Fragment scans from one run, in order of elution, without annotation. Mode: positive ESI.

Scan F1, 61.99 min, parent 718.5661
peakList = [(184.1251,76),(193.1191,81),(265.2625,95),(268.2318,86),(377.1894,85),(461.3797,55),(462.3304,37),(479.4346,70),(659.4280,30),(675.7537,36),(690.4747,25),(700.6062,100),(701.4712,72)]

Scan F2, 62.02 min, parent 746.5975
peakList = [(184.0824,100),(282.3427,6),(293.2685,6),(470.7142,9),(602.9207,4),(648.5461,5)]

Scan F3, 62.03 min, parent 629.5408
peakList = [(95.0844,14),(109.0999,9),(131.0838,11),(133.0995,11),(145.0992,11),(159.1146,12),(161.1304,9),(173.1302,13),(201.1609,23),(215.1765,21),(295.2383,20),(313.2485,100),(387.2843,19),(629.5401,46)]

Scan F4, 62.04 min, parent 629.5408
peakList = [(160.1363,4),(289.2890,6),(327.2616,6),(341.3654,38),(342.3326,100),(343.3262,28),(345.2901,7),(377.3391,33),(395.2149,9),(555.6070,10),(573.5172,10),(586.5789,7),(611.5875,12)]

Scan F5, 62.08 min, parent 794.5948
peakList = [(184.1028,6),(262.2757,7),(263.2018,11),(264.3172,4),(612.8525,15),(613.8733,11),(614.6816,32),(616.7567,4),(632.0052,6),(632.6854,18),(735.6554,100)]

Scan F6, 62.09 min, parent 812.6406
peakList = [(184.0615,46),(488.2904,5),(629.7689,12),(632.7596,14),(650.4066,11),(753.5112,100),(782.7583,5),(794.9677,7),(804.1385,6)]

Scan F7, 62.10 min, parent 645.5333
peakList = [(95.0846,17),(133.0996,20),(185.1299,15),(189.1609,19),(203.1764,59),(204.1798,30),(259.2378,17),(260.2428,24),(269.2227,60),(270.2262,49),(287.2333,96),(288.2365,100),(341.3002,58),(342.3044,64)]

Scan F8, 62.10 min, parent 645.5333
peakList = [(203.1101,6),(259.3043,5),(269.2780,11),(270.3252,8),(287.2850,28),(288.2281,32),(341.3597,25),(342.3623,28),(361.2293,5),(362.3163,4),(628.5834,100),(629.4894,13)]

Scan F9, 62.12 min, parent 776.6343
peakList = [(184.0312,100),(185.0167,30),(186.0193,10)]

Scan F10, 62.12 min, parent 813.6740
peakList = [(183.9964,100),(185.0067,14),(755.6772,7),(796.7040,26)]

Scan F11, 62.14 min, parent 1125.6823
peakList = [(899.5554,30),(955.4880,63),(1011.6063,100),(1067.6202,36),(1107.7750,10)]

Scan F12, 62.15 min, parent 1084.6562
peakList = [(390.0896,12),(510.2908,8),(635.4856,6),(639.7017,6),(697.8672,5),(776.4526,6),(914.6204,6),(955.5750,7),(972.4778,9),(985.0922,7),(990.8060,11),(1011.6462,63),(1049.2598,6),(1067.7115,100)]

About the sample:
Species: Homo sapiens
Acquired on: LTQ Orbitrap Velos
Extract: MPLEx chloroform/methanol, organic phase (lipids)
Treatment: pandemic H1N1 influenza virus (Cal04)
Time: 7 h
Material: cultured lung cells, lipid extract
Strain: Calu-3
Method: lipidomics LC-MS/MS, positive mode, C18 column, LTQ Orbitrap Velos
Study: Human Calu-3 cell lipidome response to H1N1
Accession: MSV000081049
